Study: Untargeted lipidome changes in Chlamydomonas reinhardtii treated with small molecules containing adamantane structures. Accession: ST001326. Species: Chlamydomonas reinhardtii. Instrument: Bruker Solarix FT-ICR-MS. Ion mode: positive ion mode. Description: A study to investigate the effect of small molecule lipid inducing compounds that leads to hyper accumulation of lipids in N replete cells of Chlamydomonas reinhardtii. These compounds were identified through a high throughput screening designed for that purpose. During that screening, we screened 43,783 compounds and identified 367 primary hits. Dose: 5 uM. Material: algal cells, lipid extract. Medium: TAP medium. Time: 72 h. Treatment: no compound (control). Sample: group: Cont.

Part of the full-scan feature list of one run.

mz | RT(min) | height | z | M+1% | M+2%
790.590 | 25.15 | 1.7e7 | - | - | -
706.407 | 25.16 | 8.8e6 | 1 | 51 | 13
743.507 | 25.20 | 2.3e7 | 1 | 28 | -
758.466 | 25.23 | 5.4e7 | 1 | 60 | 16
742.415 | 25.23 | 3.0e7 | 1 | 42 | -
371.240 | 25.23 | 1.9e7 | 2 | 45 | -
1483.576 | 25.23 | 1.2e7 | 1 | 91 | 46
1484.007 | 25.25 | 3.7e7 | 1 | 87 | 44
371.253 | 25.25 | 1.0e7 | 1 | 10 | -
759.559 | 25.26 | 6.9e7 | 1 | 27 | -
742.466 | 25.26 | 6.5e7 | - | - | -
379.267 | 25.26 | 4.3e7 | 2 | 54 | -
816.557 | 25.26 | 9.2e6 | 1 | 52 | 21
252.863 | 25.26 | 8.7e6 | 3 | 32 | -
758.582 | 25.27 | 6.0e7 | 1 | 54 | 15
379.281 | 25.27 | 3.8e7 | 1 | 9 | -
742.528 | 25.27 | 3.2e7 | 1 | 49 | 12
379.302 | 25.27 | 1.1e7 | - | - | -
244.186 | 25.27 | 1.0e7 | - | - | -
371.260 | 25.27 | 9.5e6 | 2 | 39 | -
758.521 | 25.28 | 2.3e8 | 1 | 39 | 9
742.499 | 25.28 | 6.3e7 | 1 | 44 | -
816.607 | 25.29 | 1.2e7 | 1 | 52 | -
743.469 | 25.30 | 2.8e7 | - | - | -
379.782 | 25.30 | 1.4e7 | 2 | 23 | -
742.364 | 25.31 | 1.6e7 | - | - | -
1445.997 | 25.31 | 9.0e6 | 1 | 88 | 44
183.139 | 25.32 | 1.0e7 | - | - | -
183.142 | 25.33 | 2.6e7 | - | - | -
183.147 | 25.33 | 1.8e7 | - | - | -
252.858 | 25.33 | 1.1e7 | 3 | 43 | -
244.193 | 25.35 | 7.5e7 | - | - | -
366.238 | 25.35 | 1.4e7 | - | - | -
366.306 | 25.36 | 1.1e8 | - | - | -
244.201 | 25.36 | 1.0e8 | - | - | -
758.411 | 25.36 | 5.0e7 | 1 | 53 | 12
706.531 | 25.36 | 8.2e6 | 1 | 59 | 17
379.253 | 25.36 | 8.1e6 | - | - | -
1490.079 | 25.37 | 1.9e7 | - | - | -
1491.018 | 25.38 | 1.6e7 | - | - | -
